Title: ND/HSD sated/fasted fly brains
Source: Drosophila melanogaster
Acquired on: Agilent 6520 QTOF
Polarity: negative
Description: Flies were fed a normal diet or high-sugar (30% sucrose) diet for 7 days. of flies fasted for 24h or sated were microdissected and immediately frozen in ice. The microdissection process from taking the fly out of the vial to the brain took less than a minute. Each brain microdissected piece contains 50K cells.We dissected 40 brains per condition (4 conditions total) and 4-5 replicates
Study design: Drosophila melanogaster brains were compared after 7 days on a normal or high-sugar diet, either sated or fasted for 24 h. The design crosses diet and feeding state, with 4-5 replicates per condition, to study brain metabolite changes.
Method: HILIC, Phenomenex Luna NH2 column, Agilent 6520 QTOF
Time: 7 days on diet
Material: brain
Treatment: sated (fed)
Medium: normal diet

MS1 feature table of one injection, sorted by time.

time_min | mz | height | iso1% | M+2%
6.92 | 968.000 | 1.8e3 | - | -
6.92 | 156.947 | 9.4e2 | - | -
6.93 | 380.086 | 8.3e2 | - | -
6.95 | 292.889 | 9.0e2 | - | -
6.98 | 233.043 | 8.9e2 | - | -
7.00 | 599.317 | 8.8e2 | - | -
7.12 | 343.110 | 9.0e2 | - | -
7.13 | 247.050 | 9.6e2 | - | -
7.13 | 115.073 | 9.2e2 | - | -
7.15 | 121.029 | 9.4e2 | - | -
7.17 | 363.090 | 2.3e3 | 18 | -
7.20 | 61.989 | 1.3e3 | - | -
7.20 | 233.044 | 1.1e3 | - | -
7.23 | 156.950 | 8.0e2 | - | -
7.25 | 402.132 | 1.4e3 | 30 | -
7.25 | 176.926 | 8.5e2 | - | -
7.27 | 270.877 | 8.6e2 | - | -
7.33 | 270.883 | 9.9e2 | - | -
7.33 | 598.307 | 9.7e2 | - | -
7.38 | 816.572 | 1.6e3 | - | -
7.38 | 727.544 | 8.9e2 | - | -
7.42 | 208.069 | 1.2e3 | - | -
7.45 | 176.982 | 1.4e3 | - | -
7.47 | 192.900 | 8.1e2 | - | -
7.52 | 210.918 | 1.4e3 | - | -
7.53 | 814.559 | 2.7e3 | - | -
7.55 | 208.067 | 1.2e3 | - | -
7.57 | 138.941 | 8.2e2 | - | -
7.60 | 812.542 | 2.1e3 | 49 | -
7.62 | 815.562 | 1.5e3 | - | -
7.62 | 786.767 | 8.6e2 | - | -
7.65 | 183.013 | 9.4e2 | - | -
7.68 | 208.071 | 1.2e3 | - | -
7.68 | 258.921 | 9.9e2 | - | -
7.68 | 811.527 | 9.5e2 | - | -
7.70 | 193.053 | 1.1e3 | - | -
7.70 | 247.045 | 9.9e2 | - | -
7.75 | 824.480 | 1.8e3 | - | -
7.75 | 524.127 | 8.7e2 | - | -
7.83 | 174.954 | 9.2e2 | - | -
7.85 | 762.518 | 8.9e2 | - | -
7.87 | 826.491 | 1.1e3 | 39 | -
7.87 | 176.979 | 8.8e2 | - | -
7.88 | 825.486 | 9.7e2 | - | -
7.90 | 184.011 | 8.6e2 | - | -
7.92 | 210.915 | 9.3e2 | - | -
7.92 | 772.537 | 9.3e2 | - | -
7.93 | 235.181 | 9.2e2 | - | -
7.93 | 281.249 | 8.7e2 | - | -
7.97 | 183.015 | 1.1e3 | - | -
7.98 | 824.482 | 2.1e3 | - | -
8.00 | 149.986 | 2.0e3 | - | -
8.02 | 1030.015 | 1.1e3 | - | -
8.05 | 267.073 | 2.5e3 | - | -
8.07 | 1015.983 | 9.3e2 | - | -
8.08 | 208.070 | 9.6e2 | - | -
8.08 | 155.947 | 8.8e2 | - | -
8.10 | 807.498 | 2.5e3 | - | -
8.12 | 270.879 | 8.7e2 | - | -
8.12 | 138.940 | 8.4e2 | - | -
8.15 | 377.087 | 1.2e3 | - | -
8.17 | 247.047 | 1.1e3 | - | -
8.18 | 129.091 | 1.6e3 | - | -
8.18 | 194.938 | 1.4e3 | - | -
8.18 | 174.954 | 1.1e3 | - | -
8.20 | 247.042 | 1.3e3 | - | -
8.22 | 539.133 | 9.0e2 | - | -
8.23 | 598.306 | 1.0e3 | - | -
8.23 | 791.556 | 9.7e2 | - | -
8.30 | 571.290 | 8.7e2 | - | -
8.30 | 377.081 | 8.1e2 | - | -
8.33 | 790.551 | 3.5e3 | - | -
8.33 | 597.303 | 3.1e3 | - | -
8.35 | 258.918 | 1.0e3 | - | -
8.37 | 983.998 | 1.3e3 | - | -
8.37 | 695.464 | 1.2e3 | - | -
8.37 | 763.533 | 1.1e3 | - | -
8.38 | 115.076 | 1.8e3 | - | -
8.38 | 570.276 | 1.7e3 | - | -
8.40 | 822.466 | 2.1e3 | 58 | -
8.40 | 210.918 | 1.2e3 | - | -
8.40 | 571.284 | 1.1e3 | - | -
8.40 | 199.169 | 8.3e2 | - | -
8.42 | 377.087 | 8.9e2 | - | -
8.45 | 697.478 | 9.5e2 | - | -
8.47 | 774.533 | 9.5e2 | - | -
8.48 | 772.524 | 1.6e3 | - | -
8.48 | 235.181 | 8.3e2 | - | -
8.53 | 174.956 | 1.3e3 | - | -
8.57 | 772.516 | 1.4e3 | - | -
8.58 | 593.272 | 3.5e3 | - | -
8.60 | 840.445 | 9.7e2 | - | -
8.62 | 316.118 | 1.1e3 | - | -
8.62 | 156.946 | 9.4e2 | - | -
8.63 | 820.451 | 2.4e3 | - | -
8.63 | 819.442 | 1.4e3 | - | -
8.63 | 693.449 | 1.3e3 | - | -
8.63 | 594.276 | 1.3e3 | - | -
8.65 | 208.068 | 1.3e3 | - | -
8.65 | 770.500 | 1.2e3 | - | -
